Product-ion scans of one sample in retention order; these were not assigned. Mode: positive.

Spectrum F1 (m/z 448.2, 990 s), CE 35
259.1 100
277.2 9
284.1 52
301.2 72
302.2 9
319.2 32
388.2 7
406.2 47
430.2 48
431.2 13

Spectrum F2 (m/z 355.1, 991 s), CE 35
145.2 4
163.1 100

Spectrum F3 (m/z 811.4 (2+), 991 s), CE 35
666.6 11
680.1 71
681.0 16
722.7 21
736.3 57
737.0 100
788.2 25
793.3 11
1164.5 19
1165.6 20

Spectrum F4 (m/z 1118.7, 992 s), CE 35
535.2 10
710.1 27
728.3 13
746.8 36
764.0 100
894.3 8

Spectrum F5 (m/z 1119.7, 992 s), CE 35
409.1 41
763.0 84
765.0 100
883.8 17
975.9 37
1101.6 74

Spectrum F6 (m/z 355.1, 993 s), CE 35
145.0 3
163.1 100

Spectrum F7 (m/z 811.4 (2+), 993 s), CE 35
666.5 11
680.2 51
680.9 8
723.2 11
736.7 100
737.5 31
788.5 19
1164.6 13
1165.6 14
1222.6 8

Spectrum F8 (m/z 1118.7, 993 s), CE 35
325.3 40
553.3 5
572.1 10
728.3 9
746.4 5
762.9 100
764.2 88
956.4 35
999.2 26

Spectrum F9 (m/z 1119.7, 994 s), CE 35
379.4 25
380.2 20
391.3 17
409.0 25
573.1 10
729.0 18
763.8 41
764.8 100
866.6 24
1101.3 17

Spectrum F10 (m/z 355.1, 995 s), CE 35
145.0 4
163.1 100

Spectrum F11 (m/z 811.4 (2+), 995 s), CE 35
666.1 9
680.1 49
681.0 10
722.7 11
736.6 100
737.4 20
788.1 19
793.2 10
1164.5 14
1165.5 13

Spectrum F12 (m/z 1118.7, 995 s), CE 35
327.1 12
570.9 8
580.2 5
649.2 6
727.1 23
728.2 28
745.2 61
763.0 61
763.9 100

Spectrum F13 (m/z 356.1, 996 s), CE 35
145.2 4
146.2 4
163.1 89
164.1 100
193.0 1
194.1 1
291.4 1
292.1 2
314.6 1
338.2 4

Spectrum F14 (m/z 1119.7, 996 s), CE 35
399.7 6
502.2 7
573.2 13
609.3 15
709.9 17
728.9 8
746.6 11
763.9 16
764.9 100
859.3 6

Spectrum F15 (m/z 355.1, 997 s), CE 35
145.1 3
163.1 100

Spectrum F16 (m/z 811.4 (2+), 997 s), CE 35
666.5 9
680.1 45
681.0 11
722.6 13
736.6 100
737.5 18
788.2 16
1164.5 14
1165.5 13
1221.6 7

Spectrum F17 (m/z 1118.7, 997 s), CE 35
553.1 75
554.1 26
572.0 19
728.1 18
744.8 60
745.9 71
764.0 100
883.1 15
1097.9 19
1100.4 49

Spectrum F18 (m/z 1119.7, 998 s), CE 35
410.1 8
411.2 13
506.0 29
736.6 42
745.0 13
747.1 100
763.8 30
764.7 49
1059.9 60
1091.5 25

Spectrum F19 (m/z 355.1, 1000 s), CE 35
145.1 4
163.1 100

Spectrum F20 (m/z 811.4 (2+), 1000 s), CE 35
666.1 11
680.1 46
681.0 12
722.7 11
736.6 100
737.5 25
788.2 18
793.2 8
1164.5 13
1165.6 13

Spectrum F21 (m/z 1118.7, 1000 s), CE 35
409.9 11
691.3 9
727.7 21
744.5 65
745.9 36
763.8 100
958.9 35
1060.4 11

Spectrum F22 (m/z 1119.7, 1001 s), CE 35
410.3 60
572.9 66
763.2 31
763.9 37
765.0 100
819.1 63
877.8 77
913.0 33
990.6 25
1009.9 24

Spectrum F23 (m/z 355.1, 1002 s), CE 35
145.1 3
163.1 100

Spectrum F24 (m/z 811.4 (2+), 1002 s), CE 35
666.1 14
679.8 22
680.5 39
722.6 13
736.6 100
737.5 24
788.2 17
793.2 8
1164.5 13
1165.6 13

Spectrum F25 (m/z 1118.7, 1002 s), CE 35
553.0 54
640.5 63
681.5 22
764.2 16
918.7 89
1022.8 85
1060.5 100
1088.3 35
1091.7 26

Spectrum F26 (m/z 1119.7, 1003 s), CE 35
555.2 9
765.0 100
1052.7 92

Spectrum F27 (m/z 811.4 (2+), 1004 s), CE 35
666.2 14
680.1 54
681.0 12
723.0 13
736.7 100
737.5 27
788.2 19
794.0 7
1164.5 12
1165.5 13

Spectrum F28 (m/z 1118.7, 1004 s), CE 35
772.7 100
976.1 87

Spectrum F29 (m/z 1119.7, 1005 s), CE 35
422.7 25
585.4 12
647.3 16
724.0 25
763.6 100
911.5 49
1026.5 9
1091.7 11

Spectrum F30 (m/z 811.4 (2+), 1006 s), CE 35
666.3 18
679.9 22
680.5 51
722.9 11
736.7 100
737.5 35
788.7 22
1164.6 13
1165.6 19
1166.7 8

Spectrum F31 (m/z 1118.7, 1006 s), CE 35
763.8 22
838.9 37
854.7 65
1076.1 98
1095.0 100
1103.7 23

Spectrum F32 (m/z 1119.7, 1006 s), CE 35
699.5 28
835.6 19
887.8 20
890.4 13
921.0 33
963.8 18
981.7 77
988.1 21
1074.5 100

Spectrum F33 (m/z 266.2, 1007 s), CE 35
166.0 14
202.0 70
203.2 9
225.2 9
238.0 100
239.0 11
248.1 75
249.1 29
250.2 12
251.0 39

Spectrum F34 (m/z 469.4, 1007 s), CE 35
269.2 33
322.3 29
352.5 25
354.8 31
412.9 32
423.3 33
438.3 44
451.2 100
451.9 50
453.2 57

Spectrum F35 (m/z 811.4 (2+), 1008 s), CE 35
666.2 14
679.8 18
680.5 45
722.8 16
736.4 44
737.0 100
788.2 20
1066.4 9
1164.6 12
1165.6 18

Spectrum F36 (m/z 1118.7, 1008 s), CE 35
599.7 23
641.4 54
667.7 25
828.4 8
1059.6 100
1072.5 36

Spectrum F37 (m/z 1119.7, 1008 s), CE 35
510.5 17
648.4 61
852.7 27
991.8 68
997.1 21
1052.1 100
1054.6 25

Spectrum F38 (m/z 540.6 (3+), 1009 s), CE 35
253.3 49
349.1 40
397.4 52
444.2 46
468.9 69
489.7 76
493.7 100
647.0 60
736.4 80
946.0 63

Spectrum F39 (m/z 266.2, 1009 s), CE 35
166.1 7
167.1 8
202.1 43
225.0 9
237.9 100
243.0 5
248.1 100
249.1 46
250.2 10
251.1 30

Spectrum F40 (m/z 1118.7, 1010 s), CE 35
635.5 22
653.4 22
722.2 100
795.2 47
1059.2 34

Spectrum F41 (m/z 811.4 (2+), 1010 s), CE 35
666.1 11
679.9 25
680.5 29
722.7 12
736.6 100
737.5 22
788.1 23
793.3 8
1164.5 14
1165.6 13

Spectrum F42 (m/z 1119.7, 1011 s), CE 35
355.0 17
634.1 4
876.6 5
957.1 12
1094.9 100
1101.3 18

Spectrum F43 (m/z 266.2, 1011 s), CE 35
166.0 10
174.2 7
202.1 42
221.2 8
222.2 11
238.0 83
248.1 100
249.1 36
250.1 8
251.0 37

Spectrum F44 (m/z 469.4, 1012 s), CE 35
329.1 27
340.4 42
403.3 27
411.6 47
415.4 27
419.2 37
422.8 26
440.8 29
451.1 27
453.2 100

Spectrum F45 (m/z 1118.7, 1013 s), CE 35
564.9 100
668.7 21
745.7 30
1049.5 45
1082.1 79

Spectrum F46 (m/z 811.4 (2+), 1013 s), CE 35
666.2 13
679.9 23
680.6 29
723.0 10
736.7 100
737.5 21
788.2 15
1065.5 9
1164.6 12
1165.6 14

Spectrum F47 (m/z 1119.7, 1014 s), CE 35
509.2 43
795.5 35
877.6 47
907.7 54
935.7 38
1045.2 100

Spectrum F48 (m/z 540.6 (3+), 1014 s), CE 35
347.3 49
379.4 90
381.8 57
455.0 56
476.2 45
509.3 40
511.3 48
522.0 41
523.8 37
736.5 100

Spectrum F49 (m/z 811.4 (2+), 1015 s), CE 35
666.1 13
680.2 57
681.0 14
722.7 11
736.8 100
737.5 35
788.6 19
793.2 9
1164.5 11
1165.6 16

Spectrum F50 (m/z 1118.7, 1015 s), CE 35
956.1 6
1047.7 100
1060.9 13
1092.2 10

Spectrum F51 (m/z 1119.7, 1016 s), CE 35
509.7 16
585.3 61
732.8 91
888.1 81
918.6 100
943.3 60
972.7 87
1026.3 85
1091.8 54

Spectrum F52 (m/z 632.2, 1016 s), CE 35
306.2 2
324.0 3
486.0 100
613.5 2
614.2 1

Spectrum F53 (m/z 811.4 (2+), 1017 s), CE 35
666.1 19
680.1 53
680.9 9
723.1 9
736.6 100
737.5 26
788.5 17
794.1 9
1164.5 14
1165.5 11

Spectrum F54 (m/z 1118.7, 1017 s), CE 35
1060.5 100

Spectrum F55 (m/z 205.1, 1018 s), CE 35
188.1 100

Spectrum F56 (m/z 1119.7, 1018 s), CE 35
461.3 100
697.2 22

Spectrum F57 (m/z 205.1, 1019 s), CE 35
188.1 100

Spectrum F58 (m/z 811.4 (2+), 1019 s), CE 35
666.6 10
680.1 45
681.0 11
722.6 10
736.7 100
737.5 19
788.2 16
788.9 6
1164.5 12
1165.5 14

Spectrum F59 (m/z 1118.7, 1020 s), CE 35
714.5 100
805.4 50
892.7 80
1091.6 44

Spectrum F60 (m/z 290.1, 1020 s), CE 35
192.9 14
223.5 100
224.9 34
243.3 73
244.1 37
249.0 54
258.1 14
272.0 43
272.7 66
275.1 13

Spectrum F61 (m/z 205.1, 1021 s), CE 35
188.1 100

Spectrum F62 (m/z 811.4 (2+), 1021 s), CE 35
666.2 18
680.1 76
722.7 19
736.3 84
737.0 100
788.2 27
793.6 15
1164.6 24
1165.5 20
1221.6 13

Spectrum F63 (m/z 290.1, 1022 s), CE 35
176.2 48
193.2 40
230.1 33
243.3 25
244.3 26
249.1 56
251.0 22
258.1 35
272.0 100
273.0 82

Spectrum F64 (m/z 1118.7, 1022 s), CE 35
685.3 86
812.8 100
995.5 29
1058.8 46

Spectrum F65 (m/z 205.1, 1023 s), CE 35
188.1 100

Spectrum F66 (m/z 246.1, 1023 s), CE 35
100.2 13
182.3 17
200.1 29
203.4 18
204.0 100
205.0 53
209.0 11
218.1 41
228.1 43
229.1 12

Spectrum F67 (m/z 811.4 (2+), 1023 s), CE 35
666.2 17
679.8 22
680.4 55
722.7 18
736.3 49
737.0 100
788.5 21
1164.5 18
1165.5 18
1222.7 10

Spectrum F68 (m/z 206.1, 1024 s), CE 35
188.1 4
189.1 100

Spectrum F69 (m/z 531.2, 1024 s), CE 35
188.1 44
205.1 100
207.2 5
308.3 5
368.9 4
433.3 4
466.6 4
473.2 4
513.2 5
514.2 12

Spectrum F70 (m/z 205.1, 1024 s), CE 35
188.1 100

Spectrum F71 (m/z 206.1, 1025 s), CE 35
188.3 5
189.1 100

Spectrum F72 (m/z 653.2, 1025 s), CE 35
309.3 6
382.6 6
413.3 33
414.1 8
491.0 6
573.2 26
588.1 13
607.3 100
625.4 27
635.1 13

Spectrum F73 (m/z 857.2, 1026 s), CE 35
334.0 3
351.2 4
368.4 1
369.0 23
410.6 4
490.8 2
572.1 11
572.8 100
651.3 2
652.4 22

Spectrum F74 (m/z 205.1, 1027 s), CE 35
188.1 100

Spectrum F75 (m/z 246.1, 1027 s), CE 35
185.1 8
200.1 33
202.2 18
204.1 100
205.1 31
209.0 7
216.8 13
218.1 17
227.9 28
237.1 12

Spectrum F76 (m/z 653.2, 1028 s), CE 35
206.9 7
368.9 33
407.3 10
435.9 10
441.3 6
503.0 7
521.4 7
572.8 72
578.2 10
607.4 100

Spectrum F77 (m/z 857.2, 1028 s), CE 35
351.0 3
368.9 22
410.6 4
490.7 2
572.2 13
572.9 100
652.7 17

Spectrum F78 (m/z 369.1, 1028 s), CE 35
130.2 4
162.2 1
174.1 3
189.1 1
190.2 1
207.1 100
249.2 2
352.1 1

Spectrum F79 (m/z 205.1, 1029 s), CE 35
188.1 100

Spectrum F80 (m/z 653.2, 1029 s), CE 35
303.1 12
342.2 6
381.2 10
439.5 6
473.3 10
489.4 14
572.8 36
607.2 100
622.0 8
625.4 7

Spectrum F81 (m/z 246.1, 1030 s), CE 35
100.2 10
172.3 12
177.0 11
200.1 22
202.1 10
204.0 100
205.0 27
211.0 19
217.9 30
228.2 15

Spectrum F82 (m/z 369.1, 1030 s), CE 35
130.2 4
162.2 2
174.1 3
189.1 1
207.0 100
249.0 2
352.1 1

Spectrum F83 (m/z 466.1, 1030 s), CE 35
207.1 9
226.4 4
239.4 3
301.3 4
304.0 6
368.9 100
448.4 13
449.1 12
454.8 7
458.0 6

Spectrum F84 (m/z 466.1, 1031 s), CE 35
207.0 13
239.3 4
318.4 5
339.5 3
368.9 100
390.0 9
417.1 5
420.0 5
448.0 18
448.8 32

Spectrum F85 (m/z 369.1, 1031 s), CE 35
130.1 5
162.2 2
174.1 3
189.1 1
207.0 100
249.1 1

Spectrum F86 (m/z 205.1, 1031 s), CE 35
188.1 100

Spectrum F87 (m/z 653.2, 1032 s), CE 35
303.2 17
369.1 7
395.3 6
431.4 9
481.2 6
487.0 4
572.7 13
573.3 4
607.3 100
621.3 15

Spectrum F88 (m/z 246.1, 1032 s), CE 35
180.2 10
190.0 11
200.1 25
202.2 10
204.0 100
205.0 27
211.0 11
217.1 13
218.0 29
227.9 16

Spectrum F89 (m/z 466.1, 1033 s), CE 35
207.2 14
223.4 4
303.6 11
345.0 5
368.1 6
369.0 100
390.1 7
444.3 3
448.2 14
449.1 19

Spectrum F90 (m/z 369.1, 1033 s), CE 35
130.1 5
162.2 1
174.2 3
189.1 1
207.1 100
249.1 2
352.2 1

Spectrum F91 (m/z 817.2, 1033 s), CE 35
438.1 26
590.7 36
655.3 15
666.5 20
672.9 21
686.9 19
729.9 27
733.8 42
743.4 100
800.6 30

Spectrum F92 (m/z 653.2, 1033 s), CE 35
201.4 42
381.3 30
464.7 67
489.5 46
491.1 56
578.2 45
588.3 32
607.4 100
625.2 38
634.3 80

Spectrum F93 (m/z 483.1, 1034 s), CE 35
177.2 16
181.1 30
186.5 32
320.1 24
352.3 22
392.9 28
399.3 24
447.1 17
465.1 100
465.8 41

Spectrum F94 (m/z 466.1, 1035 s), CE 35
207.2 12
223.1 2
303.1 3
303.8 3
345.1 2
368.8 100
385.5 2
390.0 4
448.1 8
449.0 10

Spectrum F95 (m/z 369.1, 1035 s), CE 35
130.2 5
162.1 2
174.2 2
189.2 1
190.1 1
207.1 100
249.1 1

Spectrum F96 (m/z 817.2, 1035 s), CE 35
368.9 10
578.2 11
678.5 18
687.0 100
729.6 33
735.5 9
743.3 16
791.6 12
794.9 69
799.8 11

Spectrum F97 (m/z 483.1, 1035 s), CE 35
239.0 15
261.1 17
310.3 13
320.4 35
321.1 80
337.1 25
406.8 14
447.0 22
464.2 45
465.0 100

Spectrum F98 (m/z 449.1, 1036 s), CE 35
130.2 23
195.2 28
207.1 100
287.4 23
294.3 15
351.3 20
369.1 93
395.3 12
405.7 15
430.9 29

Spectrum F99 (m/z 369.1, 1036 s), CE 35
130.2 4
162.2 2
174.1 3
189.2 1
190.2 1
207.1 100
249.1 1
352.2 1

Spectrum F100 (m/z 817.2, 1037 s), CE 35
494.3 17
653.7 17
686.1 18
686.9 57
715.7 33
725.4 28
735.4 27
743.3 100
769.7 18
794.9 34

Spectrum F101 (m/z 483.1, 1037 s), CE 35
147.1 21
245.2 15
315.5 21
320.4 89
321.2 39
436.6 16
440.6 14
461.3 24
465.1 100
466.3 18

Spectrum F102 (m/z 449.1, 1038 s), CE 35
130.1 16
174.0 13
195.1 8
207.1 90
284.3 7
287.2 21
326.7 7
369.1 100
406.4 11
431.3 14

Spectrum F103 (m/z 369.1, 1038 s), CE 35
130.2 4
162.1 1
174.1 3
189.1 1
190.2 1
207.2 100
249.1 1
352.1 1

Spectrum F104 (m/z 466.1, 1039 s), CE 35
207.2 14
223.5 2
303.2 2
303.9 2
336.1 2
345.2 15
368.9 100
390.0 3
448.3 18
449.0 17

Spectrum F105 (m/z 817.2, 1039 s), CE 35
369.1 31
456.1 38
465.3 33
473.1 28
489.0 25
492.3 30
626.0 36
686.5 100
743.5 75
800.1 71

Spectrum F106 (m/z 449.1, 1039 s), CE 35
162.9 17
174.1 17
207.0 94
236.0 8
287.2 9
321.3 8
369.0 100
401.3 10
425.4 20
430.9 38

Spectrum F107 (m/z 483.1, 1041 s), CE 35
283.3 15
319.9 18
321.2 60
352.6 12
393.3 10
442.0 24
447.1 11
456.2 11
465.2 100
466.0 29

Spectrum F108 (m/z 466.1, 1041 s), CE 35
207.1 9
327.2 15
345.0 54
368.3 10
369.0 100
438.0 6
444.6 9
445.7 9
448.1 25
448.9 7

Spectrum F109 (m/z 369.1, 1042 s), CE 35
130.1 4
174.1 2
189.1 1
207.1 100
249.1 1
351.1 1

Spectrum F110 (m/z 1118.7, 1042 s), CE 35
553.3 84
894.0 100
988.2 44

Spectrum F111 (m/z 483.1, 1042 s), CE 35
229.9 10
283.3 10
320.2 6
321.1 19
395.4 7
427.5 9
441.9 14
465.2 100
466.2 9
474.0 13

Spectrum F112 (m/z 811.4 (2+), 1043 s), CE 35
666.3 13
680.3 36
680.9 11
722.8 14
736.5 30
737.2 100
788.3 15
793.6 12
1066.5 9
1165.6 15

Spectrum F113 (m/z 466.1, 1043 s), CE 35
207.2 4
345.1 23
363.7 5
368.8 100
390.0 3
394.2 5
420.3 5
448.2 13
449.1 9
456.3 7

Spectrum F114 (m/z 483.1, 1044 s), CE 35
320.1 10
321.1 10
416.5 6
437.0 9
441.9 40
448.8 10
450.6 8
465.4 100
466.2 12
473.8 12

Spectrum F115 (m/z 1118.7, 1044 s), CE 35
655.3 83
799.2 89
1054.6 100

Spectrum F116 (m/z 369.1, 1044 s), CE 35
130.1 4
162.1 2
174.1 2
207.1 100
249.2 3
315.1 2
333.3 1
351.2 2
352.2 1

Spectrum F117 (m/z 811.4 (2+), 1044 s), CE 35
666.1 14
679.8 20
680.5 31
722.7 13
736.6 100
737.4 16
788.2 17
1065.5 6
1164.6 12
1165.6 13

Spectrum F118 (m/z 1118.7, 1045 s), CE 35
692.3 27
877.2 100
1074.1 55
1100.9 72
